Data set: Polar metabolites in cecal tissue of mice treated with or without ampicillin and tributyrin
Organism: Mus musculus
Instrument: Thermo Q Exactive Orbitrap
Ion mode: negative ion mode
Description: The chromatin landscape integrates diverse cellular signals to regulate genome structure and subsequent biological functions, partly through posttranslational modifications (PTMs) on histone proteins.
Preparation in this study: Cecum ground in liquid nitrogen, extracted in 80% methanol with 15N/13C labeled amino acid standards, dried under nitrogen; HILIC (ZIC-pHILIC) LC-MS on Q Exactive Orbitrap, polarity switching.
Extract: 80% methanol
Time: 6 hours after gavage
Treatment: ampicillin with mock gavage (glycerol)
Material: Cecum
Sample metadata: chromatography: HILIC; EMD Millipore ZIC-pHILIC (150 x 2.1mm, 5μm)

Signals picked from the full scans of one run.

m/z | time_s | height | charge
730.571 | 150 | 4.9e4 | -
256.101 | 152 | 1.5e5 | 1
207.070 | 152 | 9.2e4 | -
229.144 | 152 | 5.1e4 | -
288.128 | 152 | 4.3e4 | -
166.051 | 152 | 3.9e4 | -
165.056 | 152 | 3.8e4 | -
847.535 | 152 | 3.0e5 | -
806.499 | 152 | 2.0e5 | -
782.499 | 152 | 2.0e5 | 1
805.490 | 152 | 1.5e5 | -
869.517 | 152 | 8.1e4 | -
479.161 | 152 | 7.8e4 | -
579.356 | 152 | 4.3e4 | -
209.155 | 154 | 8.3e4 | -
387.025 | 154 | 6.0e4 | -
236.078 | 154 | 3.6e4 | -
694.430 | 154 | 2.5e5 | 1
476.278 | 154 | 9.5e4 | -
732.564 | 154 | 9.4e4 | -
676.456 | 154 | 8.7e4 | -
845.518 | 154 | 6.7e4 | -
829.491 | 154 | 5.4e4 | -
720.446 | 154 | 5.1e4 | -
313.238 | 156 | 1.2e5 | -
169.123 | 156 | 1.2e5 | -
349.002 | 156 | 1.1e5 | 1
315.254 | 156 | 1.1e5 | 1
249.032 | 156 | 6.3e4 | -
315.197 | 156 | 5.5e4 | -
183.103 | 156 | 4.9e4 | -
758.498 | 156 | 2.6e5 | 1
856.662 | 156 | 1.0e5 | -
726.458 | 156 | 9.8e4 | -
821.519 | 156 | 9.3e4 | -
744.519 | 156 | 8.9e4 | -
649.429 | 156 | 8.4e4 | -
722.461 | 156 | 6.9e4 | -
853.645 | 156 | 5.2e4 | -
71.014 | 157 | 9.4e4 | -
209.095 | 157 | 6.8e4 | -
298.148 | 157 | 5.6e4 | -
111.045 | 157 | 4.4e4 | -
137.083 | 157 | 3.8e4 | -
302.155 | 157 | 3.5e4 | -
538.321 | 158 | 2.4e5 | -
710.426 | 158 | 1.0e5 | 1
871.656 | 158 | 6.5e4 | -
634.409 | 158 | 6.3e4 | -
623.380 | 158 | 4.9e4 | -
199.043 | 159 | 2.6e5 | -
202.054 | 159 | 2.3e5 | -
152.035 | 159 | 9.6e4 | -
240.994 | 159 | 7.6e4 | -
164.978 | 159 | 5.0e4 | -
243.196 | 159 | 4.7e4 | -
84.991 | 159 | 3.7e4 | -
773.582 | 159 | 2.7e5 | 1
855.659 | 159 | 2.3e5 | -
648.425 | 159 | 1.8e5 | -
857.675 | 159 | 1.5e5 | -
637.396 | 159 | 1.3e5 | 1
801.613 | 159 | 7.4e4 | -
545.316 | 159 | 6.2e4 | -
639.411 | 159 | 5.6e4 | -
452.278 | 159 | 5.1e4 | -
719.467 | 159 | 4.6e4 | -
841.542 | 159 | 4.6e4 | -
644.501 | 159 | 4.1e4 | -
671.514 | 159 | 3.7e4 | -
762.578 | 159 | 3.7e4 | -
844.606 | 159 | 3.7e4 | -
118.041 | 161 | 3.4e5 | -
131.036 | 161 | 3.3e5 | -
147.068 | 161 | 3.1e5 | -
157.052 | 161 | 3.0e5 | -
136.052 | 161 | 2.9e5 | -
148.052 | 161 | 2.7e5 | -
150.067 | 161 | 2.5e5 | -
134.036 | 161 | 2.5e5 | -
105.046 | 161 | 2.4e5 | -
163.063 | 161 | 2.3e5 | -
107.025 | 161 | 2.3e5 | -
124.052 | 161 | 2.2e5 | -
186.078 | 161 | 2.2e5 | -
122.036 | 161 | 2.1e5 | -
108.057 | 161 | 2.1e5 | -
96.057 | 161 | 2.1e5 | -
95.025 | 161 | 1.8e5 | -
90.010 | 161 | 1.7e5 | -
81.046 | 161 | 1.6e5 | -
108.020 | 161 | 1.4e5 | -
144.057 | 161 | 1.4e5 | -
149.047 | 161 | 1.3e5 | -
146.072 | 161 | 1.1e5 | -
175.063 | 161 | 9.8e4 | -
135.045 | 161 | 9.1e4 | -
146.036 | 161 | 7.3e4 | -
98.036 | 161 | 6.9e4 | -
183.067 | 161 | 6.0e4 | -
164.047 | 161 | 4.8e4 | -
139.051 | 161 | 4.1e4 | -
94.030 | 161 | 3.4e4 | -
687.544 | 161 | 1.6e5 | 1
494.258 | 161 | 1.5e5 | -
642.487 | 161 | 1.3e5 | 1
575.359 | 161 | 1.2e5 | 1
675.486 | 161 | 5.2e4 | -
701.561 | 161 | 5.0e4 | -
680.414 | 161 | 4.9e4 | -
499.201 | 161 | 4.4e4 | -
667.281 | 161 | 3.5e4 | -
221.082 | 163 | 3.1e5 | 1
284.133 | 163 | 6.8e4 | -
290.118 | 163 | 6.6e4 | -
775.598 | 163 | 2.5e5 | 1
761.547 | 163 | 2.4e5 | 1
487.328 | 163 | 8.1e4 | -
735.530 | 163 | 7.4e4 | -
666.400 | 163 | 7.4e4 | -
614.456 | 163 | 6.4e4 | -
469.365 | 163 | 6.3e4 | -
451.255 | 163 | 5.8e4 | -
873.670 | 163 | 4.8e4 | -
606.378 | 163 | 4.6e4 | -
631.386 | 163 | 3.5e4 | -
155.108 | 165 | 2.2e5 | -
144.046 | 165 | 1.7e5 | -
144.992 | 165 | 1.1e5 | -
136.017 | 165 | 9.4e4 | -
285.134 | 165 | 5.4e4 | -
338.197 | 165 | 4.6e4 | -
94.995 | 165 | 3.7e4 | -
288.140 | 165 | 3.4e4 | -
719.535 | 165 | 2.2e5 | 1
528.274 | 165 | 1.9e5 | -
439.188 | 165 | 1.8e5 | 1
455.317 | 165 | 1.2e5 | 1
733.550 | 165 | 1.2e5 | 1
791.598 | 165 | 1.1e5 | -
506.289 | 165 | 8.6e4 | -
638.368 | 165 | 7.0e4 | -
620.394 | 165 | 6.7e4 | -
829.643 | 165 | 5.2e4 | -
495.262 | 165 | 5.2e4 | -
552.274 | 165 | 4.5e4 | -
253.108 | 166 | 1.2e5 | -
221.095 | 166 | 1.2e5 | -
118.030 | 166 | 1.0e5 | -
239.140 | 166 | 8.8e4 | -
333.007 | 166 | 7.9e4 | -
225.008 | 166 | 6.5e4 | -
134.895 | 166 | 6.5e4 | -
287.150 | 166 | 6.2e4 | -
304.122 | 166 | 4.3e4 | -
208.073 | 166 | 4.0e4 | -
146.025 | 166 | 3.9e4 | -
141.067 | 166 | 3.6e4 | -
577.375 | 167 | 2.9e5 | 1
519.144 | 167 | 7.0e4 | -
858.679 | 167 | 5.5e4 | -
603.353 | 167 | 4.9e4 | -
177.092 | 168 | 9.6e4 | -
72.988 | 168 | 9.5e4 | -
319.176 | 168 | 7.2e4 | -
223.110 | 168 | 5.9e4 | -
259.155 | 168 | 4.0e4 | -
197.118 | 168 | 3.9e4 | -
461.250 | 168 | 2.2e5 | 2
462.256 | 168 | 1.7e5 | 2
624.425 | 168 | 1.7e5 | -
678.400 | 168 | 1.4e5 | -
652.457 | 168 | 1.1e5 | 1
472.365 | 168 | 1.0e5 | -
141.092 | 170 | 3.5e5 | -
262.124 | 170 | 3.0e5 | -
173.118 | 170 | 2.3e5 | -
333.198 | 170 | 2.2e5 | -
201.113 | 170 | 2.0e5 | -
279.614 | 170 | 2.0e5 | -
164.021 | 170 | 1.6e5 | -
351.218 | 170 | 1.5e5 | -
185.118 | 170 | 1.3e5 | -
243.124 | 170 | 1.3e5 | -
171.056 | 170 | 1.3e5 | -
383.244 | 170 | 1.2e5 | -
335.171 | 170 | 1.0e5 | -
171.114 | 170 | 1.0e5 | -
99.082 | 170 | 9.0e4 | -
246.092 | 170 | 8.6e4 | -
153.092 | 170 | 7.8e4 | -
215.165 | 170 | 7.7e4 | -
125.097 | 170 | 7.6e4 | -
195.066 | 170 | 7.2e4 | -
256.101 | 170 | 6.4e4 | -
433.332 | 170 | 5.7e4 | -
277.166 | 170 | 5.7e4 | -
200.093 | 170 | 4.9e4 | -
257.176 | 170 | 4.8e4 | -
347.171 | 170 | 4.2e4 | -
